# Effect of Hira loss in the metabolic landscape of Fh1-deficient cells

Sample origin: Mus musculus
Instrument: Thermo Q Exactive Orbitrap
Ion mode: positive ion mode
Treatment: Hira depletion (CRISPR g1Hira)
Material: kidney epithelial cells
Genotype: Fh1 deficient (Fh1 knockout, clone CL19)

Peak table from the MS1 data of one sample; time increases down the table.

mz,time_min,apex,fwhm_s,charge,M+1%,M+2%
512.416,1.36,6.4e5,12,-,-,-
738.541,1.36,6.2e5,10,-,-,-
693.525,1.36,6.2e5,10,-,-,-
81.169,1.36,6.1e5,15,-,-,-
87.510,1.36,5.8e5,9,-,-,-
89.618,1.36,5.1e5,9,-,-,-
190.144,1.36,4.7e5,18,-,-,-
824.613,1.36,4.6e5,14,-,-,-
183.387,1.36,4.2e5,14,-,-,-
868.640,1.36,4.0e5,10,-,-,-
78.391,1.36,3.6e5,10,-,-,-
87.286,1.36,3.5e5,12,-,-,-
79.840,1.36,3.4e5,10,-,-,-
731.571,1.36,3.3e5,12,-,-,-
88.288,1.36,2.2e5,9,-,-,-
458.347,1.38,2.0e6,12,1,27,-
690.542,1.38,1.9e6,16,1,61,-
436.399,1.38,1.8e6,14,1,34,-
675.542,1.38,1.8e6,13,1,39,-
692.556,1.38,1.3e6,16,1,50,-
714.542,1.38,1.1e6,15,1,47,-
328.211,1.38,1.0e6,7,-,-,-
84.620,1.38,9.9e5,14,-,-,-
121.028,1.38,9.6e5,12,-,-,-
394.352,1.38,9.1e5,8,-,-,-
71.084,1.38,6.6e5,12,-,-,-
370.331,1.38,6.4e5,12,-,-,-
392.185,1.38,5.5e5,7,-,-,-
736.572,1.38,5.5e5,21,-,-,-
728.556,1.38,4.9e5,14,-,-,-
600.467,1.38,4.5e5,7,-,-,-
484.384,1.38,4.5e5,8,-,-,-
607.372,1.38,4.4e5,10,-,-,-
182.633,1.38,4.4e5,12,-,-,-
676.454,1.38,4.4e5,7,-,-,-
572.437,1.38,3.8e5,7,-,-,-
651.398,1.38,3.7e5,7,-,-,-
738.948,1.38,2.0e5,10,-,-,-
359.164,1.40,1.7e6,8,-,-,-
628.382,1.40,1.5e6,12,2,69,-
584.356,1.40,1.3e6,14,2,73,-
672.408,1.40,9.8e5,15,2,93,-
417.357,1.40,7.1e5,10,-,-,-
311.185,1.40,6.1e5,5,-,-,-
822.597,1.40,6.0e5,14,-,-,-
650.439,1.40,5.7e5,12,-,-,-
422.383,1.40,4.4e5,10,-,-,-
363.310,1.40,4.3e5,7,-,-,-
700.526,1.40,3.8e5,12,-,-,-
452.394,1.40,2.0e5,13,-,-,-
184.073,1.42,1.5e6,17,-,-,-
219.173,1.42,1.5e6,12,-,-,-
650.395,1.42,1.4e6,10,2,63,-
323.185,1.42,1.3e6,12,-,-,-
540.330,1.42,1.2e6,12,2,46,-
84.283,1.42,1.0e6,16,-,-,-
379.248,1.42,6.6e5,9,-,-,-
419.240,1.42,6.2e5,8,-,-,-
163.111,1.42,5.5e5,10,-,-,-
125.000,1.42,5.2e5,17,-,-,-
350.326,1.42,5.1e5,8,-,-,-
798.633,1.42,4.8e5,12,-,-,-
429.249,1.42,4.8e5,9,-,-,-
430.280,1.42,4.5e5,7,-,-,-
103.570,1.42,4.4e5,8,-,-,-
316.284,1.42,4.3e5,7,-,-,-
439.284,1.42,4.3e5,9,-,-,-
801.616,1.42,4.1e5,8,-,-,-
413.253,1.42,4.0e5,6,-,-,-
336.310,1.42,3.6e5,15,-,-,-
84.508,1.44,2.2e6,15,-,-,-
689.558,1.44,1.7e6,14,-,-,-
440.281,1.44,1.6e6,9,1,34,-
606.369,1.44,1.4e6,12,2,61,-
814.628,1.44,1.4e6,17,-,-,-
518.317,1.44,1.1e6,9,2,37,-
81.392,1.44,1.0e6,10,-,-,-
692.521,1.44,9.7e5,15,-,-,-
243.183,1.44,8.2e5,10,-,-,-
259.169,1.44,7.3e5,10,-,-,-
98.984,1.44,7.0e5,15,-,-,-
652.410,1.44,6.4e5,7,-,-,-
399.246,1.44,5.3e5,7,-,-,-
324.217,1.44,4.9e5,8,-,-,-
293.174,1.44,4.8e5,9,-,-,-
781.592,1.44,4.2e5,6,-,-,-
530.288,1.44,4.2e5,8,-,-,-
772.619,1.45,1.6e6,17,1,42,-
763.593,1.45,1.5e6,17,-,-,-
562.343,1.45,1.4e6,9,2,59,-
518.258,1.45,1.2e6,10,-,-,-
720.581,1.45,1.1e6,18,-,-,-
736.431,1.45,9.7e5,9,-,-,-
428.300,1.45,9.3e5,9,-,-,-
395.242,1.45,9.2e5,10,-,-,-
496.303,1.45,8.6e5,9,-,-,-
343.169,1.45,7.9e5,16,-,-,-
272.185,1.45,7.4e5,7,-,-,-
277.180,1.45,7.3e5,12,-,-,-
376.190,1.45,7.1e5,13,-,-,-
255.159,1.45,7.1e5,6,-,-,-
780.457,1.45,6.3e5,7,-,-,-
413.323,1.45,5.9e5,18,-,-,-
756.588,1.45,5.8e5,12,-,-,-
544.339,1.45,5.7e5,9,-,-,-
78.174,1.45,4.4e5,8,-,-,-
842.625,1.45,4.4e5,20,-,-,-
273.185,1.45,3.9e5,8,-,-,-
480.308,1.45,3.3e5,7,-,-,-
196.648,1.45,3.0e5,9,-,-,-
692.405,1.47,1.6e6,8,-,-,-
155.047,1.47,1.4e6,7,-,-,-
235.154,1.47,1.2e6,7,-,-,-
406.352,1.47,1.1e6,15,-,-,-
288.253,1.47,9.4e5,8,-,-,-
608.384,1.47,9.2e5,8,-,-,-
140.011,1.47,8.0e5,7,-,-,-
426.357,1.47,7.9e5,8,-,-,-
205.086,1.47,5.5e5,12,-,-,-
249.185,1.47,5.3e5,15,-,-,-
510.355,1.47,4.6e5,6,-,-,-
252.180,1.47,4.3e5,5,-,-,-
225.148,1.47,3.9e5,8,-,-,-
500.321,1.47,3.1e5,9,-,-,-
239.128,1.49,2.3e6,8,1,15,-
163.075,1.49,2.1e6,9,-,-,-
329.153,1.49,2.0e6,16,-,-,-
520.332,1.49,2.0e6,7,1,26,-
648.379,1.49,1.8e6,9,-,-,-
224.185,1.49,1.5e6,7,-,-,-
480.344,1.49,1.3e6,8,-,-,-
564.358,1.49,1.3e6,8,-,-,-
438.297,1.49,1.1e6,8,-,-,-
427.389,1.49,9.3e5,10,-,-,-
508.376,1.49,9.0e5,9,-,-,-
228.196,1.49,8.5e5,10,-,-,-
482.324,1.49,6.3e5,7,-,-,-
377.233,1.49,5.3e5,9,-,-,-
730.568,1.49,4.7e5,8,-,-,-
550.387,1.49,4.5e5,7,-,-,-
118.065,1.49,4.5e5,15,-,-,-
344.172,1.49,3.9e5,13,-,-,-
163.133,1.51,2.1e6,6,-,-,-
482.360,1.51,2.1e6,9,1,28,-
400.341,1.51,2.0e6,8,-,-,-
399.357,1.51,1.3e6,9,1,31,-
398.326,1.51,1.2e6,8,1,35,-
468.308,1.51,1.2e6,7,-,-,-
251.185,1.51,1.0e6,9,-,-,-
158.154,1.51,1.0e6,9,-,-,-
466.329,1.51,6.9e5,9,-,-,-
434.339,1.51,5.3e5,6,-,-,-
800.613,1.51,5.3e5,20,-,-,-
230.139,1.51,3.9e5,6,-,-,-
149.060,1.51,3.9e5,5,-,-,-
343.132,1.51,3.1e5,12,-,-,-
101.060,1.51,3.0e5,14,-,-,-
472.275,1.53,2.3e6,6,-,-,-
372.310,1.53,1.7e6,6,-,-,-
272.258,1.53,1.4e6,8,-,-,-
244.191,1.53,1.4e6,6,-,-,-
257.149,1.53,1.4e6,9,-,-,-
226.180,1.53,1.3e6,5,-,-,-
153.091,1.53,1.3e6,7,-,-,-
171.102,1.53,1.2e6,6,-,-,-
258.279,1.53,9.8e5,7,-,-,-
345.184,1.53,9.7e5,21,-,-,-
428.275,1.53,8.7e5,12,-,-,-
370.295,1.53,8.4e5,15,-,-,-
211.133,1.53,4.0e5,5,-,-,-
179.128,1.55,2.1e6,5,-,-,-
230.248,1.55,2.0e6,6,-,-,-
245.186,1.55,1.7e6,6,-,-,-
240.232,1.55,1.3e6,5,-,-,-
290.268,1.55,1.2e6,15,-,-,-
384.221,1.55,9.7e5,7,-,-,-
145.133,1.55,8.5e5,3,-,-,-
117.091,1.55,7.0e5,3,-,-,-
155.107,1.55,4.9e5,10,-,-,-
167.101,1.55,4.6e5,10,-,-,-
227.127,1.55,4.1e5,6,-,-,-
325.158,1.55,3.4e5,14,-,-,-
165.113,1.57,2.4e6,5,-,-,-
228.123,1.57,2.2e6,5,-,-,-
203.139,1.57,1.8e6,3,-,-,-
313.175,1.57,1.0e6,5,-,-,-
183.101,1.57,9.8e5,6,-,-,-
288.144,1.57,9.5e5,7,-,-,-
244.118,1.57,7.4e5,15,-,-,-
226.107,1.57,7.3e5,8,-,-,-
231.124,1.57,7.3e5,6,-,-,-
146.117,1.57,7.2e5,3,-,-,-
262.143,1.57,6.5e5,15,-,-,-
169.086,1.57,6.4e5,8,-,-,-
180.102,1.57,6.3e5,8,-,-,-
198.112,1.57,4.7e5,8,-,-,-
167.107,1.57,4.2e5,8,-,-,-
201.112,1.57,4.1e5,7,-,-,-
224.128,1.57,4.0e5,16,-,-,-
213.112,1.57,3.5e5,9,-,-,-
290.159,1.57,3.2e5,7,-,-,-
117.070,1.57,3.1e5,22,-,-,-
334.295,1.57,3.1e5,7,-,-,-
505.221,1.59,2.2e6,6,-,-,-
422.183,1.59,2.2e6,5,-,-,-
380.173,1.59,1.4e6,8,-,-,-
438.178,1.59,1.3e6,6,-,-,-
184.090,1.59,1.2e6,6,-,-,-
170.117,1.59,1.1e6,5,-,-,-
336.147,1.59,9.7e5,5,-,-,-
225.134,1.59,9.7e5,6,-,-,-
188.128,1.59,9.6e5,8,-,-,-
396.168,1.59,9.0e5,6,-,-,-
192.069,1.59,8.7e5,3,-,-,-
209.102,1.59,7.8e5,3,-,-,-
260.160,1.59,7.5e5,5,-,-,-
410.184,1.59,7.2e5,3,-,-,-
198.123,1.59,7.0e5,6,-,-,-
213.123,1.59,6.9e5,36,-,-,-
330.155,1.59,5.6e5,21,-,-,-
167.086,1.59,5.4e5,6,-,-,-
218.102,1.59,5.3e5,3,-,-,-
217.107,1.59,4.6e5,12,-,-,-
261.159,1.59,3.2e5,9,-,-,-
521.215,1.59,3.0e5,9,-,-,-
246.169,1.61,1.4e6,7,-,-,-
189.123,1.61,1.3e6,7,-,-,-
385.196,1.61,7.1e5,10,-,-,-
280.121,1.61,5.5e5,7,-,-,-
421.199,1.61,4.5e5,12,-,-,-
326.160,1.61,4.5e5,9,-,-,-
524.215,1.61,4.4e5,7,-,-,-
156.102,1.61,3.8e5,5,-,-,-
312.143,1.61,3.6e5,8,-,-,-
144.085,1.61,2.7e5,9,-,-,-
194.117,1.63,1.7e6,29,-,-,-
219.133,1.63,6.6e5,5,-,-,-
370.354,1.65,1.5e6,21,-,-,-
151.096,1.65,1.2e6,25,-,-,-
187.107,1.65,1.1e6,31,-,-,-
311.179,1.65,1.1e6,20,-,-,-
142.086,1.65,6.4e5,16,-,-,-
158.081,1.65,5.2e5,24,-,-,-
172.097,1.65,4.6e5,18,-,-,-
190.107,1.67,2.0e6,21,-,-,-
148.042,1.67,1.1e6,8,-,-,-
205.037,1.67,4.3e5,9,-,-,-
469.704,1.67,3.3e5,12,-,-,-
172.110,1.67,3.0e5,13,-,-,-
234.097,1.67,2.4e5,5,-,-,-
799.602,1.67,2.3e5,9,-,-,-
193.095,1.67,2.2e5,9,-,-,-
242.099,1.69,2.3e6,8,-,-,-
300.289,1.69,1.3e6,50,1,27,-
102.128,1.69,8.3e5,61,-,-,-
532.719,1.69,5.0e5,9,-,-,-
168.123,1.69,4.5e5,12,-,-,-
615.261,1.69,4.1e5,13,-,-,-
176.037,1.69,4.1e5,9,-,-,-
184.097,1.69,3.8e5,14,-,-,-
188.092,1.69,3.0e5,15,-,-,-
475.704,1.69,2.9e5,9,-,-,-
324.091,1.69,2.6e5,6,-,-,-
213.094,1.71,1.9e6,29,-,-,-
382.200,1.71,1.5e6,17,1,22,-
453.187,1.71,9.7e5,8,-,-,-
202.107,1.71,9.5e5,10,-,-,-
160.097,1.71,9.1e5,34,-,-,-
146.027,1.71,8.2e5,8,-,-,-
231.133,1.71,7.7e5,29,-,-,-
113.071,1.71,6.3e5,30,-,-,-
212.111,1.71,6.1e5,10,-,-,-
271.074,1.71,6.1e5,7,-,-,-
272.106,1.71,5.7e5,16,-,-,-
344.034,1.71,5.6e5,51,-,-,-
215.102,1.71,5.5e5,27,-,-,-
187.127,1.71,5.1e5,21,-,-,-
822.633,1.71,3.8e5,17,-,-,-
439.210,1.71,3.2e5,15,-,-,-
317.170,1.71,3.1e5,10,-,-,-
109.076,1.71,3.0e5,30,-,-,-
221.115,1.71,3.0e5,6,-,-,-
188.958,1.71,2.7e5,8,-,-,-
195.088,1.72,8.4e5,27,-,-,-
141.113,1.72,6.2e5,30,-,-,-
291.101,1.72,5.4e5,17,-,-,-
196.064,1.72,4.4e5,9,-,-,-
511.377,1.72,3.4e5,27,-,-,-
168.113,1.72,3.1e5,20,-,-,-
219.112,1.72,2.7e5,8,-,-,-
122.096,1.72,2.6e5,13,-,-,-
201.087,1.72,2.2e5,13,-,-,-
79.021,1.74,2.2e6,50,-,-,-
355.063,1.74,1.2e6,12,1,26,-
146.081,1.74,5.9e5,12,-,-,-
305.251,1.74,4.6e5,36,-,-,-
98.984,1.74,3.9e5,17,-,-,-
302.305,1.74,3.9e5,19,-,-,-
386.377,1.74,3.4e5,8,-,-,-
409.174,1.74,3.2e5,8,-,-,-
509.184,1.74,2.5e5,6,-,-,-
202.180,1.74,2.4e5,7,-,-,-
86.060,1.76,1.0e6,27,-,-,-
298.096,1.76,8.8e5,33,-,-,-
120.065,1.76,7.0e5,27,-,-,-
156.081,1.76,4.9e5,8,-,-,-
447.691,1.76,3.4e5,16,-,-,-
282.278,1.76,2.7e5,14,-,-,-
308.090,1.76,2.4e5,15,-,-,-
118.086,1.78,1.0e6,22,-,-,-
196.080,1.78,5.3e5,23,-,-,-
168.069,1.78,4.3e5,25,-,-,-
332.005,1.78,4.0e5,49,-,-,-
203.102,1.78,3.6e5,14,-,-,-
176.092,1.78,2.7e5,13,-,-,-
199.090,1.78,2.6e5,10,-,-,-
212.078,1.80,7.9e5,24,-,-,-
129.066,1.80,6.0e5,31,-,-,-
139.050,1.80,5.5e5,17,-,-,-
227.139,1.80,3.7e5,13,-,-,-
732.585,1.80,3.0e5,8,-,-,-
234.133,1.80,2.2e5,7,-,-,-
118.122,1.82,1.7e6,8,-,-,-
188.175,1.82,1.5e6,27,1,8,-
323.174,1.82,6.9e5,20,-,-,-
157.097,1.82,5.6e5,28,-,-,-
84.620,1.82,3.0e5,7,-,-,-
371.357,1.82,3.0e5,16,-,-,-
212.176,1.82,2.5e5,20,-,-,-
145.097,1.82,2.3e5,14,-,-,-
656.251,1.84,1.5e6,20,1,30,-
215.094,1.84,1.5e6,28,-,-,-
218.139,1.84,1.3e6,9,-,-,-
447.159,1.84,5.5e5,19,-,-,-
275.103,1.84,4.6e5,27,-,-,-
128.070,1.84,4.4e5,29,-,-,-
270.148,1.84,4.3e5,24,-,-,-
427.154,1.84,2.6e5,9,-,-,-
199.180,1.84,2.0e5,47,-,-,-
146.165,1.86,1.1e6,23,-,-,-
102.074,1.86,7.3e5,24,-,-,-
171.076,1.86,3.4e5,13,-,-,-
132.065,1.86,3.0e5,12,-,-,-
114.055,1.86,2.6e5,9,-,-,-
212.129,1.86,2.5e5,15,-,-,-
212.058,1.86,2.3e5,9,-,-,-
138.091,1.86,2.2e5,19,-,-,-
79.021,1.88,2.0e6,5,-,-,-
130.123,1.88,5.8e5,42,-,-,-
405.172,1.88,2.4e5,21,-,-,-
229.154,1.88,2.4e5,8,-,-,-
137.115,1.88,2.1e5,6,-,-,-
250.051,1.90,1.6e6,28,-,-,-
141.066,1.90,5.6e5,20,-,-,-
212.112,1.90,4.9e5,9,-,-,-
98.983,1.90,4.3e5,12,-,-,-
81.394,1.90,3.8e5,12,-,-,-
212.074,1.90,3.5e5,10,-,-,-
128.082,1.90,3.2e5,10,-,-,-
135.101,1.90,2.8e5,33,-,-,-
339.621,1.90,2.7e5,15,-,-,-
180.086,1.90,2.5e5,14,-,-,-
445.666,1.90,2.2e5,7,-,-,-
200.173,1.90,2.2e5,36,-,-,-
212.013,1.90,2.2e5,13,-,-,-
262.165,1.92,5.6e5,15,-,-,-
316.161,1.92,3.4e5,16,-,-,-
550.708,1.92,3.3e5,9,-,-,-
253.154,1.92,2.6e5,28,-,-,-
79.021,1.94,2.1e6,6,-,-,-
215.070,1.94,5.4e5,23,-,-,-
216.066,1.94,2.9e5,23,-,-,-
115.123,1.94,2.7e5,28,-,-,-
658.248,1.94,1.9e5,15,-,-,-
178.122,1.96,4.9e5,21,-,-,-
346.031,1.96,4.1e5,61,-,-,-
369.383,1.96,3.7e5,28,-,-,-
126.102,1.96,2.8e5,29,-,-,-
84.284,1.96,2.3e5,7,-,-,-
461.138,1.98,4.7e5,17,-,-,-
110.060,1.98,2.8e5,10,-,-,-
219.097,2.00,8.7e5,22,-,-,-
157.170,2.00,5.3e5,41,-,-,-
396.215,2.00,2.9e5,21,-,-,-
130.159,2.00,2.0e5,35,-,-,-
98.984,2.01,4.5e5,23,-,-,-
189.087,2.01,2.0e5,22,-,-,-
212.075,2.03,2.2e5,13,-,-,-
332.331,2.05,8.5e5,21,1,29,-
208.133,2.09,2.7e5,28,-,-,-
79.021,2.11,2.0e6,35,-,-,-
304.299,2.13,6.7e5,24,-,-,-
376.059,2.13,2.3e5,44,-,-,-
486.280,2.19,2.2e5,28,-,-,-
282.279,2.23,2.9e5,22,-,-,-
298.274,2.27,2.6e5,25,-,-,-
276.196,2.33,5.6e5,41,-,-,-
250.988,2.35,3.3e5,45,-,-,-
98.984,2.40,2.9e5,6,-,-,-
214.086,2.40,2.8e5,15,-,-,-
